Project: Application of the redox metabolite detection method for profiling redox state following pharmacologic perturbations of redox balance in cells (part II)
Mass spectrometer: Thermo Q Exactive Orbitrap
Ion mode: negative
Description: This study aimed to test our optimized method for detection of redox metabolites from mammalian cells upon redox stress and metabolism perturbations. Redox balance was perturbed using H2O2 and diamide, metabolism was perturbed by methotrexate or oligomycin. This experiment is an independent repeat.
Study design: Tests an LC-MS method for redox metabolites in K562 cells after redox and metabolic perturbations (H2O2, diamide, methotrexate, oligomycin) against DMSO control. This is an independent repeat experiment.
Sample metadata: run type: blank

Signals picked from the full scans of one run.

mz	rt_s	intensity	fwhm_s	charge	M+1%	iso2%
187.001	540	8.5e4	439	-	-	-
612.799	540	6.0e4	153	-	-	-
270.943	540	4.0e4	12	-	-	-
238.870	545	4.7e4	15	-	-	-
116.929	549	7.9e5	11	-	-	-
332.959	549	4.6e4	33	-	-	-
286.923	551	7.1e4	22	-	-	-
96.989	551	4.2e4	315	-	-	-
397.860	551	4.1e4	11	-	-	-
165.012	554	7.5e4	37	-	-	-
250.921	556	5.7e4	9	-	-	-
189.943	556	4.0e4	13	-	-	-
100.986	558	9.3e5	15	-	-	-
91.022	558	6.9e5	11	-	-	-
96.977	558	5.5e4	20	-	-	-
165.019	560	1.3e7	170	1	9	1
116.929	560	7.8e5	7	-	-	-
118.005	560	1.2e5	125	-	-	-
73.030	562	4.5e5	39	-	-	-
292.966	562	6.1e4	10	-	-	-
158.944	562	4.0e4	26	-	-	-
99.009	564	4.2e4	66	-	-	-
464.992	564	4.1e4	5	-	-	-
122.968	569	6.3e5	15	-	-	-
232.925	571	6.2e4	6	-	-	-
173.046	571	5.0e4	183	-	-	-
240.871	573	7.9e4	44	-	-	-
436.835	573	6.1e4	63	-	-	-
91.022	575	7.6e5	13	1	3	5
135.971	575	1.7e5	153	-	-	-
172.106	575	4.5e4	87	-	-	-
121.030	578	4.5e6	129	1	8	-
100.986	578	9.3e5	28	-	-	-
116.929	578	8.5e5	11	-	-	-
194.906	578	6.8e5	288	-	-	-
172.958	578	3.8e5	85	-	-	-
195.906	578	1.1e5	260	-	-	-
165.012	578	8.2e4	11	-	-	-
165.026	578	7.4e4	15	-	-	-
96.978	578	6.7e4	17	-	-	-
94.981	582	2.2e6	164	-	-	-
232.925	582	4.5e4	15	-	-	-
272.883	583	6.4e4	27	1	20	-
154.948	584	9.0e4	46	-	-	-
194.082	584	4.8e4	41	-	-	-
227.072	584	4.5e4	25	-	-	-
239.930	584	4.0e4	8	-	-	-
122.968	586	6.8e5	17	-	-	-
162.960	586	3.5e5	649	-	-	-
159.066	586	4.6e4	112	-	-	-
165.012	588	8.3e4	28	-	-	-
165.026	588	7.2e4	9	-	-	-
173.958	588	4.3e4	33	-	-	-
213.143	591	7.2e4	105	-	-	-
336.889	591	5.5e4	5	-	-	-
73.030	593	4.3e5	13	-	-	-
386.034	593	7.2e4	24	-	-	-
122.033	595	3.0e5	35	-	-	-
167.023	595	8.3e4	17	-	-	-
165.013	595	6.2e4	9	-	-	-
234.872	595	5.2e4	10	-	-	-
116.929	599	7.5e5	11	-	-	-
122.968	599	6.4e5	7	-	-	-
156.943	599	2.0e5	341	-	-	-
101.061	602	1.9e5	414	-	-	-
312.915	602	1.4e5	376	-	-	-
347.886	602	7.7e4	8	-	-	-
546.825	602	5.6e4	14	-	-	-
344.878	604	6.6e4	22	-	-	-
418.867	606	7.3e4	154	-	-	-
247.912	606	4.7e4	6	-	-	-
312.902	608	1.0e5	101	-	-	-
434.844	609	7.6e4	149	-	-	-
122.968	610	6.3e5	61	-	-	-
246.930	610	1.8e5	219	1	16	-
330.871	610	9.8e4	219	-	-	-
303.903	610	4.8e4	75	-	-	-
181.014	617	1.1e5	131	-	-	-
291.895	617	7.7e4	77	-	-	-
306.897	617	4.2e4	11	-	-	-
116.929	619	7.4e5	11	-	-	-
262.908	619	1.2e5	215	-	-	-
96.977	621	5.3e4	17	-	-	-
121.030	623	2.1e6	9	-	-	-
364.874	626	6.4e4	9	-	-	-
147.030	628	1.4e5	376	-	-	-
180.958	630	1.3e5	219	-	-	-
121.030	632	1.9e6	28	-	-	-
91.022	632	6.9e5	28	-	-	-
90.971	632	2.5e5	184	-	-	-
328.880	632	1.7e5	179	-	-	-
140.966	632	1.0e5	212	-	-	-
250.921	632	5.6e4	13	-	-	-
131.926	632	4.8e4	42	-	-	-
300.894	632	4.7e4	7	-	-	-
397.860	632	4.1e4	10	-	-	-
96.977	634	4.7e4	11	-	-	-
134.895	636	6.5e4	42	-	-	-
239.930	636	4.5e4	5	-	-	-
116.929	639	7.7e5	28	-	-	-
